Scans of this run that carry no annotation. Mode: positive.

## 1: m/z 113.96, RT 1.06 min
<pre>
(86.060 : 1)
(90.948 : 100)
(91.058 : 3)
(96.081 : 1)
(100.943 : 1)
(108.959 : 6)
(113.964 : 72)
</pre>

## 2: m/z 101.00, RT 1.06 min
<pre>
(82.943 : 3)
(83.050 : 100)
(84.089 : 3)
(89.003 : 69)
(90.001 : 16)
(98.008 : 18)
(99.007 : 4)
</pre>

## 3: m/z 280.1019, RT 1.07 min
<pre>
(80.946 : 1)
(98.956 : 1)
(116.966 : 22)
(126.951 : 11)
(144.961 : 100)
(149.023 : 1)
(150.027 : 1)
(183.013 : 1)
(200.918 : 2)
(201.024 : 24)
(228.913 : 2)
(257.086 : 7)
</pre>

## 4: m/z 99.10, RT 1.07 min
<pre>
(80.946 : 39)
(81.071 : 35)
(87.005 : 100)
(88.005 : 52)
(90.948 : 12)
(96.010 : 6)
(97.010 : 29)
</pre>

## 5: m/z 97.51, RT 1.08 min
<pre>
(86.007 : 100)
(88.953 : 11)
(90.948 : 42)
(95.012 : 5)
</pre>

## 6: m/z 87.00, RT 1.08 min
<pre>
(87.005 : 100)
(87.045 : 57)
(87.092 : 3)
</pre>

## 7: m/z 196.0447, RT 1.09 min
<pre>
(80.946 : 7)
(98.956 : 11)
(116.966 : 100)
(130.982 : 4)
(139.982 : 11)
(142.982 : 1)
(153.998 : 3)
(155.977 : 1)
(171.013 : 6)
(173.029 : 42)
(196.045 : 1)
</pre>

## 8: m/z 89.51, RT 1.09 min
<pre>
(87.005 : 100)
(87.506 : 2)
</pre>

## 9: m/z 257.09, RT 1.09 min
<pre>
(80.946 : 1)
(98.956 : 1)
(116.966 : 26)
(126.950 : 10)
(140.068 : 20)
(144.961 : 100)
(151.957 : 1)
(182.908 : 2)
(200.918 : 5)
(201.024 : 17)
(218.929 : 1)
(228.913 : 4)
(257.087 : 2)
</pre>

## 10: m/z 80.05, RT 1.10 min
<pre>
(80.021 : 10)
(80.025 : 25)
(80.050 : 100)
</pre>

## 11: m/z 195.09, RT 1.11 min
<pre>
(89.060 : 1)
(95.086 : 1)
(97.960 : 5)
(110.072 : 2)
(114.971 : 5)
(115.970 : 58)
(129.986 : 2)
(136.048 : 1)
(138.066 : 14)
(138.986 : 5)
(151.098 : 2)
(153.002 : 2)
(163.039 : 1)
(163.075 : 3)
(170.017 : 3)
(172.032 : 23)
(177.163 : 2)
(195.088 : 100)
</pre>

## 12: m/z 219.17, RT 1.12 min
<pre>
(80.946 : 6)
(116.966 : 19)
(119.086 : 7)
(130.982 : 21)
(133.017 : 6)
(139.982 : 30)
(153.998 : 100)
(155.977 : 26)
(172.942 : 7)
(189.043 : 6)
(191.059 : 22)
(195.943 : 8)
(203.143 : 62)
(209.070 : 4)
</pre>

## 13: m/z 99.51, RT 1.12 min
<pre>
(80.946 : 11)
(81.070 : 21)
(81.946 : 1)
(83.086 : 5)
(84.947 : 1)
(87.005 : 3)
(88.005 : 100)
(90.948 : 3)
(97.010 : 40)
</pre>

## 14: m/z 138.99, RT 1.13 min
<pre>
(81.070 : 3)
(83.050 : 5)
(84.960 : 2)
(88.969 : 1)
(93.070 : 5)
(95.050 : 5)
(95.086 : 2)
(97.065 : 2)
(97.960 : 14)
(98.962 : 1)
(105.070 : 1)
(111.044 : 2)
(111.081 : 1)
(113.964 : 6)
(114.971 : 2)
(115.970 : 100)
(116.972 : 18)
(119.018 : 1)
(121.029 : 35)
(121.065 : 1)
(121.102 : 4)
(128.951 : 6)
</pre>

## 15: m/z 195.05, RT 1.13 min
<pre>
(95.086 : 1)
(97.960 : 5)
(109.959 : 3)
(110.071 : 3)
(114.971 : 8)
(115.970 : 100)
(129.986 : 5)
(136.047 : 1)
(138.066 : 27)
(138.986 : 12)
(153.002 : 4)
(163.075 : 4)
(170.017 : 7)
(172.032 : 43)
(177.091 : 1)
(177.164 : 3)
</pre>

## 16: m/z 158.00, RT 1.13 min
<pre>
(84.960 : 2)
(95.974 : 1)
(97.008 : 22)
(102.092 : 4)
(106.992 : 90)
(111.969 : 15)
(113.964 : 2)
(125.003 : 100)
(129.979 : 4)
(130.065 : 5)
(139.963 : 1)
(141.978 : 1)
(158.002 : 4)
</pre>

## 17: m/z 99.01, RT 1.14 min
<pre>
(80.946 : 17)
(81.070 : 23)
(87.005 : 100)
(88.005 : 23)
(90.948 : 12)
(96.010 : 4)
(97.010 : 6)
</pre>

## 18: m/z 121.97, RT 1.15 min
<pre>
(80.946 : 88)
(97.008 : 2)
(98.956 : 24)
(116.966 : 100)
(121.966 : 2)
</pre>

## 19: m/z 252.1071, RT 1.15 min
<pre>
(80.946 : 4)
(98.956 : 6)
(116.966 : 79)
(130.982 : 10)
(142.982 : 4)
(144.997 : 2)
(155.018 : 5)
(156.997 : 2)
(171.013 : 23)
(173.029 : 85)
(185.029 : 6)
(187.044 : 19)
(195.049 : 7)
(197.065 : 2)
(199.044 : 5)
(209.065 : 7)
(211.080 : 2)
(213.060 : 3)
(225.060 : 3)
(227.076 : 17)
(228.913 : 2)
(229.091 : 100)
</pre>

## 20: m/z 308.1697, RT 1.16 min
<pre>
(116.966 : 26)
(130.982 : 5)
(142.981 : 3)
(171.013 : 11)
(173.029 : 60)
(185.029 : 5)
(187.044 : 14)
(199.044 : 5)
(201.060 : 3)
(207.049 : 2)
(209.065 : 14)
(211.080 : 14)
(225.059 : 2)
(227.075 : 15)
(229.091 : 62)
(241.091 : 5)
(243.107 : 30)
(251.112 : 15)
(255.106 : 6)
(281.122 : 6)
(283.137 : 18)
(285.154 : 100)
</pre>

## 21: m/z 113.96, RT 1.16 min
<pre>
(86.060 : 1)
(90.948 : 100)
(91.058 : 1)
(96.081 : 4)
(108.959 : 6)
(113.964 : 74)
</pre>

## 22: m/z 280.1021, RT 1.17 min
<pre>
(80.945 : 1)
(98.956 : 1)
(116.966 : 22)
(126.951 : 11)
(143.965 : 1)
(144.961 : 100)
(149.023 : 2)
(150.027 : 2)
(183.013 : 1)
(200.919 : 3)
(201.024 : 25)
(218.929 : 1)
(228.913 : 4)
(257.086 : 7)
</pre>

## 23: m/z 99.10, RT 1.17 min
<pre>
(80.946 : 52)
(81.071 : 43)
(87.005 : 100)
(88.005 : 62)
(89.940 : 2)
(90.948 : 12)
(96.010 : 6)
(97.010 : 28)
</pre>

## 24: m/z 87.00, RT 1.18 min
<pre>
(85.008 : 100)
</pre>

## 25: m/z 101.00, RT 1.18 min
<pre>
(82.943 : 15)
(83.050 : 100)
(89.003 : 73)
(90.001 : 14)
(90.948 : 3)
(98.008 : 19)
</pre>

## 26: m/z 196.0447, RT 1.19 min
<pre>
(80.946 : 7)
(98.956 : 11)
(116.966 : 100)
(130.982 : 4)
(139.982 : 11)
(142.982 : 1)
(153.998 : 4)
(171.013 : 6)
(173.029 : 42)
(196.045 : 2)
</pre>

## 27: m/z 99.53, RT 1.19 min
<pre>
(80.946 : 17)
(81.070 : 20)
(81.946 : 4)
(83.086 : 4)
(87.005 : 8)
(88.005 : 100)
(90.948 : 3)
(97.010 : 32)
</pre>

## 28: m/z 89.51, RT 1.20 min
<pre>
(87.005 : 100)
(87.506 : 2)
</pre>

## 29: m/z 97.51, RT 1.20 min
<pre>
(86.007 : 100)
(88.953 : 11)
(90.948 : 28)
(95.012 : 4)
</pre>

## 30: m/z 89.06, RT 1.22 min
<pre>
(86.007 : 1)
(87.005 : 100)
</pre>

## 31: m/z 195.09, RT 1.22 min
<pre>
(97.960 : 4)
(109.959 : 1)
(110.071 : 2)
(114.971 : 4)
(115.970 : 51)
(121.101 : 1)
(129.986 : 2)
(136.047 : 1)
(138.066 : 16)
(138.986 : 5)
(141.970 : 1)
(141.985 : 1)
(151.098 : 1)
(153.001 : 2)
(163.039 : 1)
(163.075 : 2)
(170.017 : 4)
(172.033 : 22)
(176.933 : 1)
(177.091 : 1)
(177.164 : 2)
(195.088 : 100)
</pre>

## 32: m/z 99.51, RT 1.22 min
<pre>
(80.946 : 14)
(81.070 : 15)
(81.946 : 2)
(83.086 : 4)
(84.946 : 1)
(86.004 : 1)
(87.004 : 7)
(88.005 : 100)
(90.948 : 3)
(97.010 : 32)
</pre>

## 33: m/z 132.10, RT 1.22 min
<pre>
(86.097 : 100)
(88.005 : 1)
(89.002 : 1)
(90.904 : 14)
(90.948 : 4)
(99.004 : 5)
(113.964 : 19)
(121.966 : 1)
(122.019 : 10)
(132.102 : 4)
</pre>

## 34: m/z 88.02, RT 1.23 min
<pre>
(86.007 : 100)
(88.022 : 66)
</pre>

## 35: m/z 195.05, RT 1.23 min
<pre>
(97.960 : 9)
(109.959 : 1)
(110.072 : 4)
(114.971 : 8)
(115.970 : 100)
(129.986 : 4)
(138.066 : 32)
(138.986 : 11)
(149.108 : 1)
(151.098 : 4)
(153.002 : 3)
(163.039 : 1)
(163.075 : 4)
(170.017 : 4)
(170.973 : 1)
(171.977 : 1)
(172.033 : 45)
(177.103 : 1)
(177.164 : 5)
</pre>

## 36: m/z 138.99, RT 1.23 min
<pre>
(83.050 : 4)
(93.070 : 3)
(95.049 : 2)
(95.086 : 1)
(97.065 : 1)
(97.960 : 14)
(98.962 : 1)
(113.964 : 3)
(114.971 : 2)
(115.970 : 100)
(116.972 : 10)
(121.029 : 19)
(121.101 : 3)
(128.951 : 2)
</pre>

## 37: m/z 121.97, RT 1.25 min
<pre>
(80.946 : 90)
(98.956 : 22)
(116.966 : 100)
(121.966 : 2)
</pre>

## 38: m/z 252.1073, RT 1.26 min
<pre>
(80.946 : 5)
(98.956 : 6)
(116.966 : 85)
(130.982 : 11)
(142.982 : 4)
(155.018 : 4)
(171.013 : 23)
(173.029 : 86)
(182.909 : 4)
(185.028 : 6)
(187.044 : 18)
(195.050 : 7)
(199.044 : 8)
(200.919 : 8)
(209.065 : 6)
(213.060 : 4)
(218.928 : 3)
(225.060 : 4)
(227.075 : 15)
(228.913 : 8)
(229.091 : 100)
(246.923 : 3)
</pre>

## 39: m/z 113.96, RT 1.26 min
<pre>
(86.060 : 1)
(90.948 : 100)
(91.001 : 1)
(91.058 : 4)
(96.081 : 2)
(108.959 : 5)
(113.964 : 67)
</pre>

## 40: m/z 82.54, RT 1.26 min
<pre>
(80.035 : 100)
(82.537 : 10)
</pre>

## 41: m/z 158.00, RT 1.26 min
<pre>
(97.008 : 26)
(102.092 : 6)
(106.992 : 84)
(111.969 : 10)
(113.964 : 1)
(125.003 : 100)
(130.065 : 4)
(139.964 : 2)
(158.003 : 6)
</pre>

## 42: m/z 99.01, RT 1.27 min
<pre>
(80.946 : 18)
(81.070 : 18)
(87.005 : 100)
(88.005 : 25)
(90.948 : 13)
(96.010 : 6)
(97.010 : 6)
</pre>

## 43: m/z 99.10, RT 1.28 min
<pre>
(80.946 : 53)
(81.070 : 36)
(87.005 : 100)
(88.005 : 61)
(90.948 : 14)
(96.010 : 5)
(97.010 : 18)
</pre>

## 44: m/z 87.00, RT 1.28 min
<pre>
(87.005 : 100)
(87.045 : 44)
(87.081 : 2)
(87.092 : 8)
</pre>

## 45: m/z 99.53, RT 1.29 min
<pre>
(80.946 : 22)
(81.070 : 25)
(81.946 : 2)
(83.086 : 5)
(84.946 : 1)
(87.005 : 7)
(88.005 : 100)
(90.948 : 4)
(97.010 : 33)
</pre>

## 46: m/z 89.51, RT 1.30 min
<pre>
(87.005 : 100)
(87.506 : 3)
</pre>

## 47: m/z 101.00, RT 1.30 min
<pre>
(82.012 : 3)
(82.942 : 9)
(83.050 : 100)
(84.090 : 2)
(89.002 : 63)
(90.001 : 12)
(98.008 : 21)
</pre>

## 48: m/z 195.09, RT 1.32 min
<pre>
(81.070 : 1)
(97.960 : 2)
(107.086 : 1)
(109.959 : 2)
(110.072 : 2)
(114.971 : 2)
(115.970 : 18)
(121.101 : 1)
(136.047 : 1)
(138.066 : 15)
(138.986 : 2)
(149.107 : 1)
(151.098 : 2)
(163.038 : 1)
(163.075 : 3)
(167.070 : 1)
(170.017 : 1)
(172.032 : 7)
(176.933 : 2)
(177.089 : 1)
(177.164 : 2)
(195.088 : 100)
</pre>

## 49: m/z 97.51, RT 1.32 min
<pre>
(86.007 : 100)
(88.953 : 13)
(90.948 : 27)
(95.012 : 6)
</pre>

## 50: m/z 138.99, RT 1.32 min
<pre>
(83.050 : 2)
(93.070 : 2)
(95.086 : 1)
(97.065 : 1)
(97.960 : 14)
(98.962 : 2)
(113.964 : 2)
(114.971 : 3)
(115.970 : 100)
(116.972 : 9)
(121.029 : 14)
(121.101 : 2)
</pre>

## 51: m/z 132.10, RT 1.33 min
<pre>
(86.097 : 100)
(89.003 : 1)
(90.904 : 21)
(90.948 : 5)
(99.004 : 5)
(104.009 : 2)
(108.914 : 2)
(113.964 : 17)
(122.019 : 13)
(132.102 : 4)
</pre>

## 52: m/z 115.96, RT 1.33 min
<pre>
(88.076 : 12)
(90.948 : 12)
(92.948 : 53)
(93.037 : 100)
(98.069 : 9)
(113.964 : 10)
(115.963 : 60)
</pre>

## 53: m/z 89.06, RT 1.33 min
<pre>
(86.007 : 5)
(87.005 : 100)
</pre>

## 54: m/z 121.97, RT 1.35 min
<pre>
(80.946 : 95)
(98.956 : 23)
(116.966 : 100)
(121.966 : 1)
</pre>

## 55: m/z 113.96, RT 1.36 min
<pre>
(86.061 : 1)
(90.948 : 100)
(91.058 : 4)
(96.081 : 3)
(108.959 : 7)
(113.964 : 67)
</pre>

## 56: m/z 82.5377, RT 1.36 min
<pre>
(80.035 : 100)
(82.537 : 14)
</pre>

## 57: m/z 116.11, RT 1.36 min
<pre>
(88.076 : 9)
(90.948 : 8)
(92.948 : 58)
(93.037 : 100)
(116.107 : 41)
</pre>

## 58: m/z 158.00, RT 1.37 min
<pre>
(84.960 : 1)
(97.008 : 24)
(102.092 : 4)
(106.992 : 88)
(111.969 : 9)
(125.003 : 100)
(129.979 : 2)
(130.065 : 6)
(158.003 : 5)
</pre>

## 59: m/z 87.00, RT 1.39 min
<pre>
(85.714 : 2)
(86.149 : 2)
(87.005 : 100)
(87.045 : 39)
(87.092 : 8)
</pre>

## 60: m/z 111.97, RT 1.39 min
<pre>
(84.012 : 12)
(84.960 : 5)
(88.953 : 100)
(88.991 : 29)
(89.002 : 91)
(98.008 : 34)
(102.022 : 13)
(106.963 : 7)
(107.001 : 11)
(111.969 : 81)
</pre>

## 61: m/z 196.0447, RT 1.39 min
<pre>
(80.946 : 5)
(98.956 : 6)
(116.966 : 100)
(118.971 : 1)
(130.982 : 4)
(139.069 : 1)
(139.982 : 11)
(142.982 : 1)
(144.961 : 1)
(153.998 : 4)
(155.018 : 1)
(171.013 : 6)
(173.029 : 40)
(196.045 : 3)
</pre>

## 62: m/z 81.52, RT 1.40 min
<pre>
(81.018 : 95)
(81.045 : 9)
(81.071 : 100)
</pre>

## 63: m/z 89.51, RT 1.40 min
<pre>
(87.005 : 100)
(87.506 : 3)
</pre>

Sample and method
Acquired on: Q Exactive
Preparation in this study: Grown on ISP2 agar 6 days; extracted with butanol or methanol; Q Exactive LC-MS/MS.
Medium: ISP2 agar
Strain: J1074
Run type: medium control
Time: 6 days
Dataset: Streptomyces albus J1074
